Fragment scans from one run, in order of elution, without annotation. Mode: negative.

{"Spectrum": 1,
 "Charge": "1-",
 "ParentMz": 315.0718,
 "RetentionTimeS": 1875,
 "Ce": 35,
 "mzs": [108.925, 153.011],
 "intensities": [6, 100]}

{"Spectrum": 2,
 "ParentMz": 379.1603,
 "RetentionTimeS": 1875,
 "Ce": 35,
 "mzs": [198.938, 217.073, 333.248, 361.141],
 "intensities": [3, 3, 100, 6]}

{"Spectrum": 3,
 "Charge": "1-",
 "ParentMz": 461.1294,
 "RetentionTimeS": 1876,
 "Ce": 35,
 "mzs": [192.976, 337.099, 355.106, 417.271],
 "intensities": [17, 65, 100, 4]}

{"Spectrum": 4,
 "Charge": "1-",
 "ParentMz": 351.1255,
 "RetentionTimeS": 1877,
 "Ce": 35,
 "mzs": [138.064, 189.028, 231.206, 259.176, 261.110, 277.088, 289.109, 291.110, 306.953, 332.980],
 "intensities": [18, 61, 9, 8, 28, 17, 54, 100, 12, 23]}

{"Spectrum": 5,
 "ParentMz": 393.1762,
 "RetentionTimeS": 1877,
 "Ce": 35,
 "mzs": [161.167, 231.225, 257.202, 267.098, 331.152, 333.206, 347.237, 349.086, 375.406],
 "intensities": [3, 4, 2, 10, 3, 5, 100, 3, 11]}

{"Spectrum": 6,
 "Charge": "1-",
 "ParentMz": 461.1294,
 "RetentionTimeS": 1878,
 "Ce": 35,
 "mzs": [193.037, 337.194, 355.058, 417.181],
 "intensities": [16, 57, 100, 4]}

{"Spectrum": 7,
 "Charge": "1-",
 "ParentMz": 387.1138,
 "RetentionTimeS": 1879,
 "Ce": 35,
 "mzs": [341.229, 369.259],
 "intensities": [100, 3]}

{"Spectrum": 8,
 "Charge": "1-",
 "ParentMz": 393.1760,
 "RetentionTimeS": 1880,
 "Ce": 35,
 "mzs": [179.058, 231.003, 267.126, 333.185, 347.225, 349.379, 351.154],
 "intensities": [4, 4, 11, 2, 100, 4, 2]}

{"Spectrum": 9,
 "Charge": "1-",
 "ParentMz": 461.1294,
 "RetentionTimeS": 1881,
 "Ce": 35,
 "mzs": [193.010, 337.217, 355.164, 417.205],
 "intensities": [16, 69, 100, 5]}

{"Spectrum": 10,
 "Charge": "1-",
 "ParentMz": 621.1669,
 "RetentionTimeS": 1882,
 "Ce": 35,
 "mzs": [330.012, 577.274],
 "intensities": [2, 100]}

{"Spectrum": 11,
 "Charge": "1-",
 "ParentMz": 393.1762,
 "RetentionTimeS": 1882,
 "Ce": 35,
 "mzs": [179.128, 195.177, 230.992, 267.141, 277.999, 333.147, 347.161, 349.058, 351.143, 375.062],
 "intensities": [2, 3, 2, 13, 3, 4, 100, 5, 2, 7]}

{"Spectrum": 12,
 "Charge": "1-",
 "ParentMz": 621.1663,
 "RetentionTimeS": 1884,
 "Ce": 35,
 "mzs": [329.232, 573.349, 574.994, 576.739, 577.362],
 "intensities": [5, 3, 3, 8, 100]}

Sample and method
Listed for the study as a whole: Petroselinum crispum, blank sample
Acquired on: LTQ-FT (Thermo Fisher Scientific)
Sample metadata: cultivar: Paramount; treatment: cultivation shelf grown, 34S labeled; tissue: root
Data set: LC-MS analysis of parsley
Accession: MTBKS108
